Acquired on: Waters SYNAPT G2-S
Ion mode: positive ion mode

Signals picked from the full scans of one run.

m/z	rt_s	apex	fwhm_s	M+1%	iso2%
124.957	824	1.9e3	53	-	-
291.863	824	1.9e3	21	-	-
197.917	824	1.7e3	20	-	-
239.890	824	1.1e3	25	-	-
196.887	824	1.0e3	28	-	-
116.975	828	9.3e2	24	-	-
140.992	832	5.4e2	25	-	-
149.956	832	5.2e2	40	-	-
263.888	832	4.4e2	48	-	-
186.956	832	4.1e2	20	-	-
138.990	836	2.0e3	53	-	-
135.993	836	1.5e3	48	-	-
217.860	836	1.4e3	49	-	-
214.894	836	6.1e2	23	-	-
408.786	836	6.1e2	20	-	-
173.870	836	5.9e2	40	-	-
145.930	836	5.1e2	36	-	-
210.940	836	4.4e2	28	-	-
329.810	836	4.0e2	36	-	-
231.959	836	3.0e2	36	-	-
194.944	836	2.9e2	36	-	-
347.819	836	2.8e2	48	-	-
172.977	841	1.8e3	51	-	-
258.886	841	1.4e3	56	-	-
411.755	841	1.3e3	32	-	-
219.929	841	8.5e2	36	-	-
110.962	841	6.2e2	36	-	-
210.409	841	5.2e2	20	-	-
228.886	841	4.8e2	41	-	-
151.946	841	4.8e2	23	-	-
131.974	841	4.5e2	23	-	-
392.819	841	4.1e2	36	-	-
233.879	841	3.7e2	20	-	-
171.421	841	3.1e2	36	-	-
297.878	841	2.4e2	28	-	-
262.857	844	2.4e3	44	-	-
234.863	844	1.6e3	56	-	-
218.867	844	1.2e3	48	-	-
303.883	844	1.1e3	41	-	-
237.937	844	8.8e2	36	-	-
295.836	844	8.8e2	51	-	-
196.410	844	6.1e2	40	-	-
412.764	844	5.9e2	20	-	-
229.886	844	5.0e2	28	-	-
178.910	844	4.9e2	20	-	-
263.870	844	4.8e2	20	-	-
251.909	844	4.1e2	33	-	-
248.905	844	3.6e2	48	-	-
232.867	844	3.5e2	36	-	-
263.901	844	3.2e2	28	-	-
336.859	844	2.8e2	33	-	-
335.830	844	2.6e2	43	-	-
169.915	844	2.6e2	23	-	-
131.951	848	1.6e3	56	-	-
172.862	848	1.1e3	51	-	-
192.931	848	1.0e3	44	-	-
453.786	848	5.7e2	33	-	-
243.898	848	5.3e2	35	-	-
259.854	848	4.8e2	25	-	-
189.935	848	4.3e2	23	-	-
363.790	848	3.6e2	48	-	-
329.844	848	2.6e2	40	-	-
212.397	848	2.5e2	33	-	-
252.873	852	3.7e2	36	-	-
116.928	852	3.2e2	56	-	-
323.829	852	3.1e2	36	-	-
341.844	852	2.6e2	36	-	-
188.938	856	1.7e3	43	-	-
114.965	856	1.0e3	25	-	-
251.901	856	6.3e2	61	-	-
156.966	856	4.9e2	40	-	-
305.865	856	3.5e2	43	-	-
292.855	856	3.2e2	44	-	-
318.853	856	3.1e2	31	-	-
233.874	856	2.2e2	28	-	-
257.864	856	2.0e2	32	-	-
191.931	861	1.2e3	43	-	-
348.887	861	9.3e2	40	-	-
263.859	861	3.8e2	43	-	-
325.869	861	3.5e2	35	-	-
210.926	861	2.6e2	32	-	-
216.872	861	2.4e2	40	-	-
287.921	864	5.4e2	33	-	-
240.390	864	5.3e2	33	-	-
301.073	864	4.7e2	35	-	-
370.813	864	3.3e2	33	-	-
235.866	864	2.2e2	43	-	-
273.893	869	9.2e2	36	-	-
169.906	869	3.1e2	20	-	-
138.967	872	8.1e2	28	-	-
276.890	872	5.3e2	28	-	-
221.894	876	1.5e2	31	-	-
243.901	880	3.8e2	44	-	-
189.947	880	2.8e2	31	-	-
